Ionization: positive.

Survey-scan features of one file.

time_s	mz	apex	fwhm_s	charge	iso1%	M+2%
212	582.353	1.3e4	1	-	-	-
212	399.922	1.0e4	2	-	-	-
212	601.328	8.6e3	1	-	-	-
213	193.131	1.4e4	2	-	-	-
213	218.212	1.1e5	2	1	11	-
213	421.923	2.0e4	3	3	54	-
213	416.581	1.2e4	2	-	-	-
213	623.870	9.1e4	2	2	52	-
213	612.879	3.1e4	2	2	58	-
213	414.599	2.3e4	2	3	57	-
213	416.251	2.2e4	2	-	-	-
213	626.348	1.7e4	1	-	-	-
213	421.572	1.5e4	2	-	-	-
213	420.273	1.4e4	2	3	69	-
213	408.923	1.4e4	2	3	53	-
213	423.223	1.2e4	2	-	-	-
213	604.365	1.2e4	1	2	64	-
214	678.574	2.1e4	2	-	-	-
214	678.773	1.8e4	2	-	-	-
214	847.962	1.7e4	2	2	64	-
214	848.212	1.6e4	1	-	-	-
214	678.973	1.3e4	2	-	-	-
214	678.371	1.0e4	2	-	-	-
214	255.942	1.3e4	2	-	-	-
214	645.884	8.5e4	2	2	57	-
214	434.951	3.2e4	2	3	57	-
214	634.892	2.6e4	2	2	64	-
214	430.926	2.6e4	2	3	60	-
214	381.123	2.1e4	2	1	21	-
214	648.366	1.7e4	2	2	64	-
214	436.251	1.6e4	2	-	-	-
214	423.598	1.6e4	2	3	56	-
214	437.901	1.4e4	2	-	-	-
214	395.103	1.1e4	2	-	-	-
214	156.041	1.0e4	108	-	-	-
215	436.602	3.4e4	2	3	55	-
215	429.272	3.2e4	2	3	68	-
216	666.420	3.8e4	2	-	-	-
216	450.922	1.9e4	2	-	-	-
216	452.923	1.9e4	2	3	59	-
216	695.877	1.3e4	2	2	77	-
216	178.031	1.1e4	3	-	-	-
216	670.875	9.9e3	1	-	-	-
216	150.036	9.6e3	3	-	-	-
216	667.895	7.6e4	2	2	62	-
216	449.623	4.8e4	2	3	60	-
216	451.275	4.6e4	2	3	60	-
216	443.951	4.1e4	2	3	62	-
216	445.601	2.8e4	2	3	61	-
216	241.203	2.5e4	2	2	30	-
216	656.907	2.4e4	2	2	65	-
216	438.272	1.8e4	2	3	67	-
216	452.574	1.3e4	2	-	-	-
216	481.401	1.0e4	2	1	31	-
216	476.905	9.1e3	2	3	71	-
217	452.947	2.0e4	2	3	68	-
217	464.302	7.7e4	2	3	67	-
217	689.908	7.3e4	2	2	61	-
217	465.952	6.6e4	2	3	63	-
217	458.623	5.0e4	2	1	8	-
217	460.275	2.8e4	2	3	66	-
217	465.599	2.2e4	2	-	-	-
217	430.331	2.1e4	2	1	27	-
217	678.918	1.8e4	2	2	78	-
217	149.058	1.3e4	3	-	-	-
217	459.293	1.3e4	2	-	-	-
217	467.250	1.2e4	2	-	-	-
217	234.081	9.2e3	2	-	-	-
218	118.065	1.0e4	77	-	-	-
218	646.576	4.9e4	2	2	42	-
218	646.327	3.2e4	2	2	116	-
218	861.429	1.2e4	2	3	149	-
218	233.202	9.0e3	2	-	-	-
219	478.975	1.0e5	2	3	66	-
219	480.625	9.0e4	2	3	58	-
219	711.923	6.8e4	2	2	60	-
219	474.952	3.1e4	2	3	64	-
219	482.276	3.0e4	1	-	-	-
219	456.188	2.6e4	2	2	45	-
219	480.274	2.2e4	2	-	-	-
219	700.931	1.5e4	2	2	69	-
219	481.925	1.5e4	2	-	-	-
219	714.400	1.4e4	2	2	63	-
219	501.285	8.8e3	3	3	70	-
219	473.297	3.8e4	2	3	103	-
219	589.302	6.8e4	2	1	31	-
219	768.426	1.5e4	2	-	-	-
219	921.906	1.3e4	3	-	-	-
219	768.256	1.1e4	2	3	107	-
219	922.104	1.0e4	2	-	-	-
219	921.705	9.6e3	2	1	34	-
219	768.760	9.3e3	2	-	-	-
219	493.653	1.3e5	2	3	69	-
219	733.934	6.4e4	2	2	63	-
219	487.976	5.3e4	2	3	63	-
219	482.295	2.5e4	1	-	-	-
219	590.301	1.7e4	3	-	-	-
219	736.413	1.5e4	2	2	71	-
219	722.944	1.2e4	2	2	85	-
220	495.300	1.0e5	2	3	71	-
220	198.185	3.7e4	206	-	-	-
220	489.627	2.9e4	2	3	68	-
220	494.950	2.2e4	2	-	-	-
220	496.600	1.3e4	2	-	-	-
220	112.978	1.2e4	121	-	-	-
220	515.964	1.1e4	2	3	71	-
221	753.472	1.3e5	2	2	71	-
221	509.978	1.3e5	2	3	70	-
221	502.651	5.6e4	2	3	66	-
221	755.949	5.5e4	2	2	69	-
221	97.992	4.4e4	123	-	-	-
221	511.626	3.6e4	1	-	-	-
221	884.681	3.0e4	2	1	8	-
221	504.303	2.9e4	2	3	68	-
221	711.399	2.7e4	2	2	84	-
221	737.239	2.5e4	3	2	64	-
221	884.881	2.2e4	2	-	-	-
221	884.478	2.1e4	2	1	22	-
221	509.627	2.1e4	2	-	-	-
221	885.082	1.5e4	3	-	-	-
221	758.428	1.3e4	2	2	72	-
221	744.957	1.1e4	2	2	72	-
221	737.066	9.5e3	2	1	48	-
221	497.642	8.9e3	1	-	-	-
221	530.637	1.1e4	2	3	80	-
221	142.976	3.3e4	99	-	-	-
222	780.441	1.3e4	2	2	77	-
222	527.954	9.2e3	1	3	69	-
222	519.653	8.6e3	3	-	-	-
222	775.484	1.1e5	2	2	74	-
222	517.326	5.4e4	2	3	88	-
222	777.964	5.3e4	2	2	70	-
222	526.306	4.2e4	1	3	75	-
222	518.976	2.7e4	2	3	79	-
222	524.301	2.0e4	2	-	-	-
222	184.002	1.3e4	122	-	-	-
222	525.951	1.1e4	2	-	-	-
222	505.975	1.0e4	1	3	80	-
222	343.164	8.5e3	3	-	-	-
222	316.145	1.2e4	3	-	-	-
222	545.311	1.1e4	3	3	71	-
223	797.501	1.1e5	2	2	76	-
223	532.004	5.4e4	2	3	74	-
223	799.976	4.9e4	2	2	71	-
223	540.981	4.3e4	1	3	72	-
223	533.652	2.5e4	2	3	81	-
223	538.977	1.7e4	2	-	-	-
223	559.988	1.4e4	2	3	81	-
223	802.451	1.2e4	2	2	82	-
223	540.631	1.1e4	2	-	-	-
223	520.982	9.7e3	2	-	-	-
224	317.153	2.4e4	2	2	39	-
224	315.135	1.2e4	4	2	28	-
224	298.178	9.2e3	2	2	39	-
224	819.510	1.0e5	2	2	77	-
224	546.677	5.3e4	2	3	80	-
224	821.987	4.3e4	2	2	74	-
224	548.330	2.4e4	2	3	89	-
224	553.652	1.7e4	2	-	-	-
224	535.323	1.3e4	2	3	83	-
224	555.300	1.0e4	3	-	-	-
224	326.157	9.3e3	2	2	36	-
224	555.996	3.7e4	2	-	-	-
224	574.666	1.2e4	2	3	84	-
224	557.309	1.1e4	3	3	62	-
224	824.463	1.0e4	2	1	36	-
225	557.318	1.1e4	3	-	-	-
225	841.524	9.5e4	2	2	88	-
225	561.353	5.8e4	2	3	76	-
225	844.000	5.2e4	2	2	71	-
225	568.327	1.7e4	2	-	-	-
225	549.998	1.2e4	1	3	87	-
225	846.475	1.2e4	2	2	96	-
225	563.003	2.5e4	2	3	69	-
225	354.077	2.2e4	2	1	15	-
225	589.342	1.3e4	2	3	72	-
225	569.976	8.9e3	2	-	-	-
225	326.084	1.4e4	2	-	-	-
225	255.942	1.3e4	3	-	-	-
226	863.538	9.2e4	2	2	85	-
226	866.011	4.2e4	2	2	91	-
226	577.680	2.4e4	2	3	66	-
226	583.006	1.4e4	2	-	-	-
226	868.486	1.3e4	2	2	80	-
226	565.009	1.2e4	2	-	-	-
226	437.766	1.0e4	2	-	-	-
226	441.763	9.8e3	1	-	-	-
226	588.685	9.7e3	2	3	81	-
226	272.936	8.6e3	6	-	-	-
226	576.028	4.5e4	2	3	85	-
226	946.502	1.7e4	3	-	-	-
226	788.923	1.6e4	3	-	-	-
226	604.014	1.3e4	3	3	79	-
226	773.167	1.3e4	2	2	63	-
226	788.754	1.2e4	3	3	125	-
226	442.020	1.1e4	2	-	-	-
226	772.914	9.0e3	2	2	138	-
226	761.913	1.2e5	2	1	3	-
226	914.094	1.1e5	2	1	7	-
226	914.297	9.3e4	2	-	-	-
